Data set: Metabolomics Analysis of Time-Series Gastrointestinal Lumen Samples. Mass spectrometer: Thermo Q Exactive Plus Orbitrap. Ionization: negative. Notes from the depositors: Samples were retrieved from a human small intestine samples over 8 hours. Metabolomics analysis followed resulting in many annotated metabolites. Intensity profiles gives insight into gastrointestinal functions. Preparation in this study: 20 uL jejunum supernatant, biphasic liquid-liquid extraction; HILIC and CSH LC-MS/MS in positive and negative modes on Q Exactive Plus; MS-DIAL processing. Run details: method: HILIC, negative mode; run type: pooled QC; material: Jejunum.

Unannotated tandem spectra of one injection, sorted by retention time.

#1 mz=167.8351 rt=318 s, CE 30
BEGIN PEAKS
132.866:1.000
167.835:0.204
END PEAKS

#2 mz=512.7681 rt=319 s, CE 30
BEGIN PEAKS
74.023:0.515
96.958:0.249
432.310:1.000
433.313:0.502
END PEAKS

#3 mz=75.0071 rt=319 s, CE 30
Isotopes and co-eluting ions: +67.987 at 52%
BEGIN PEAKS
75.007:1.000
END PEAKS

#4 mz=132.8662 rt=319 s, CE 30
BEGIN PEAKS
132.842:0.010
132.866:1.000
END PEAKS

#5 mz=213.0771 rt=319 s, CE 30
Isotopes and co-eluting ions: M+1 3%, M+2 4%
BEGIN PEAKS
57.965:0.010
63.961:0.061
64.969:0.130
65.968:0.014
93.052:0.019
147.099:0.045
149.115:0.081
197.991:0.019
213.077:1.000
END PEAKS

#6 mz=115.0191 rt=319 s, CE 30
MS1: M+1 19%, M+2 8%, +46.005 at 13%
BEGIN PEAKS
51.881:0.105
55.557:0.089
75.284:0.103
78.456:0.122
88.079:0.091
89.253:0.104
98.429:0.106
115.019:1.000
END PEAKS

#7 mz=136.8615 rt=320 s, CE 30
BEGIN PEAKS
70.913:0.020
72.887:0.021
98.013:0.020
127.032:0.020
136.861:1.000
END PEAKS

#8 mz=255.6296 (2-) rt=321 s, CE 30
BEGIN PEAKS
74.023:0.886
96.958:0.170
150.063:0.027
196.967:0.084
196.989:0.049
255.629:1.000
437.234:0.553
438.239:0.048
END PEAKS

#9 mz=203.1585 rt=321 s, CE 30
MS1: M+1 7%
BEGIN PEAKS
67.061:0.429
71.143:0.490
93.011:0.486
116.298:0.537
146.307:0.545
154.366:0.513
199.854:1.000
END PEAKS

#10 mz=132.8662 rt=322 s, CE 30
BEGIN PEAKS
60.747:0.015
79.821:0.014
89.931:0.014
132.866:1.000
END PEAKS

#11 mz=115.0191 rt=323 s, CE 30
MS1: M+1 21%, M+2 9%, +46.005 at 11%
BEGIN PEAKS
56.977:0.118
87.060:0.159
96.891:0.119
115.019:1.000
END PEAKS

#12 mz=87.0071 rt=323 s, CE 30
BEGIN PEAKS
59.388:0.383
87.007:1.000
END PEAKS
